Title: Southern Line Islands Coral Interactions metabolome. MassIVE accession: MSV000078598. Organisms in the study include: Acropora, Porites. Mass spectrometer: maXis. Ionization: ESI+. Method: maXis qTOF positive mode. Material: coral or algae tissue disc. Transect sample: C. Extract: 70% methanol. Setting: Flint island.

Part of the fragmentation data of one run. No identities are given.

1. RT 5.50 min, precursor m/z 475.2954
175.106  25%, 200.109  26%, 250.178  67%, 311.308  25%, 336.933  27%, 340.391  29%, 378.907  29%, 429.289  30%, 473.438  37%, 475.293  100%

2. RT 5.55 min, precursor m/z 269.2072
98.986  94%, 170.964  59%, 183.099  57%, 185.105  74%, 186.935  56%, 192.138  57%, 197.107  91%, 198.115  100%, 205.104  60%, 223.106  60%

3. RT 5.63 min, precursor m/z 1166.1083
245.074  60%, 246.071  100%, 249.194  41%, 334.035  49%, 335.211  48%, 571.303  42%, 598.892  44%, 878.963  68%, 959.014  41%, 1030.571  46%

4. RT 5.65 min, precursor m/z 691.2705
167.098  25%, 299.211  30%, 404.199  26%, 428.840  25%, 437.177  27%, 488.786  25%, 512.296  26%, 575.111  26%, 600.209  36%, 691.261  100%

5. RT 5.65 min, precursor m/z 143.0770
104.009  100%, 133.977  41%

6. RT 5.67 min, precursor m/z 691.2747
125.099  58%, 198.903  76%, 366.210  58%, 508.851  75%, 513.982  58%, 533.429  58%, 534.045  74%, 551.797  74%, 661.276  67%, 673.252  100%

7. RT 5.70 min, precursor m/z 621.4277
135.027  82%, 258.965  76%, 289.134  50%, 322.103  81%, 395.923  70%, 402.959  57%, 409.498  66%, 437.186  100%, 457.324  81%, 500.463  76%

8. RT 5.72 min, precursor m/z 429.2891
172.007  65%, 253.879  56%, 258.120  62%, 278.828  72%, 317.133  65%, 324.028  61%, 356.405  58%, 368.167  71%, 387.241  92%, 429.285  100%

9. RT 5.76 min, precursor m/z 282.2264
98.963  39%, 134.942  37%, 144.985  48%, 167.943  36%, 171.063  43%, 184.110  36%, 197.125  100%, 206.943  36%, 240.175  36%, 264.918  35%

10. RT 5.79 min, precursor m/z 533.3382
95.015  20%, 141.053  21%, 173.139  22%, 210.214  19%, 251.966  21%, 290.201  19%, 385.427  19%, 451.799  19%, 507.809  23%, 533.335  100%

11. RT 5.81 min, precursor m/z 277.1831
133.073  27%, 172.992  24%, 179.001  30%, 180.945  27%, 213.915  25%, 216.945  24%, 224.137  25%, 224.914  37%, 234.952  100%, 257.944  31%

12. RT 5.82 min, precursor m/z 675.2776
299.124  31%, 409.252  36%, 424.855  33%, 502.941  32%, 527.251  36%, 549.210  32%, 563.717  32%, 635.050  34%, 640.242  32%, 675.279  100%

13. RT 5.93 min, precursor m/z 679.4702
123.041  20%, 179.182  19%, 193.124  24%, 292.171  24%, 333.162  25%, 349.212  21%, 437.198  22%, 505.144  19%, 609.896  19%, 679.460  100%

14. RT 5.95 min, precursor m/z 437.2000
134.101  72%, 147.077  81%, 170.155  84%, 186.010  100%, 214.011  77%, 242.999  73%, 265.277  86%, 282.167  80%, 284.865  94%, 401.247  88%

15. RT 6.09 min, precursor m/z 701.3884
62.924  48%, 135.081  48%, 191.152  56%, 271.856  54%, 304.158  53%, 429.261  44%, 437.202  78%, 438.188  86%, 551.288  48%, 701.381  100%

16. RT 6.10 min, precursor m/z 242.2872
95.087  100%, 107.083  31%, 115.000  38%, 121.091  31%, 157.006  23%, 159.070  25%, 161.006  30%, 180.994  24%, 220.067  40%, 228.911  32%

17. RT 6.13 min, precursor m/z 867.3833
49.003  12%, 145.052  12%, 386.417  8%, 437.218  9%, 438.186  12%, 453.168  100%, 454.169  26%, 455.171  23%, 456.189  11%, 571.756  9%

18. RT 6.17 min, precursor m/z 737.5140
337.097  77%, 356.228  77%, 367.209  83%, 417.222  75%, 424.162  94%, 487.111  100%, 499.248  79%, 508.720  87%, 546.308  83%, 646.244  92%

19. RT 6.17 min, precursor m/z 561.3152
104.105  73%, 164.926  58%, 235.128  67%, 250.875  62%, 285.178  66%, 355.849  53%, 437.247  56%, 442.737  100%, 478.208  60%, 500.654  58%

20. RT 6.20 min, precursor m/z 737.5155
235.131  18%, 392.213  13%, 402.696  15%, 429.759  16%, 565.869  17%, 592.974  15%, 612.982  20%, 636.225  14%, 691.096  14%, 737.505  100%

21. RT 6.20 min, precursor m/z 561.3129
132.106  80%, 249.182  89%, 299.259  71%, 309.138  96%, 327.105  73%, 335.145  87%, 391.165  85%, 417.113  76%, 473.412  100%, 503.308  89%

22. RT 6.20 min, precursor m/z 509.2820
133.986  93%, 147.029  100%, 162.063  87%, 208.113  89%, 251.187  93%, 253.131  95%, 270.895  98%, 342.056  85%, 384.853  85%, 427.131  87%

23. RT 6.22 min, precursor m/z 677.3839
108.917  29%, 146.986  32%, 290.218  27%, 353.690  28%, 356.273  28%, 530.799  33%, 584.037  28%, 653.037  32%, 675.356  47%, 677.381  100%

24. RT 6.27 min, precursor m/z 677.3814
163.058  18%, 245.242  21%, 365.225  18%, 404.247  18%, 433.253  19%, 523.214  18%, 611.303  17%, 617.667  17%, 646.087  20%, 677.375  100%

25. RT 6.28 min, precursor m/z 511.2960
133.087  98%, 184.096  96%, 235.125  85%, 244.099  83%, 249.175  100%, 329.034  94%, 392.852  87%, 412.819  92%, 427.864  91%, 437.177  94%

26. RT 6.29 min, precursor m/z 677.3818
123.117  44%, 165.087  47%, 263.233  49%, 310.174  45%, 338.279  100%, 383.160  44%, 413.279  68%, 423.167  47%, 432.243  52%, 437.056  46%

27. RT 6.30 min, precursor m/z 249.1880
63.884  43%, 118.924  31%, 122.107  39%, 133.841  29%, 135.052  100%, 158.097  35%, 158.934  29%, 161.003  43%, 176.888  34%, 193.119  30%

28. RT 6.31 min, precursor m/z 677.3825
176.978  78%, 245.220  72%, 263.245  78%, 289.154  75%, 315.112  70%, 381.250  82%, 383.305  95%, 393.321  80%, 408.307  78%, 447.293  100%

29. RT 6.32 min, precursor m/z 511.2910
161.130  7%, 161.964  8%, 233.079  7%, 254.288  10%, 254.732  8%, 255.282  9%, 286.313  9%, 316.222  7%, 493.258  9%, 511.287  100%

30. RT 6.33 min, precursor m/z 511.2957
139.072  8%, 234.156  8%, 259.080  9%, 264.124  8%, 285.975  9%, 311.181  9%, 339.103  13%, 429.165  8%, 454.265  9%, 511.288  100%
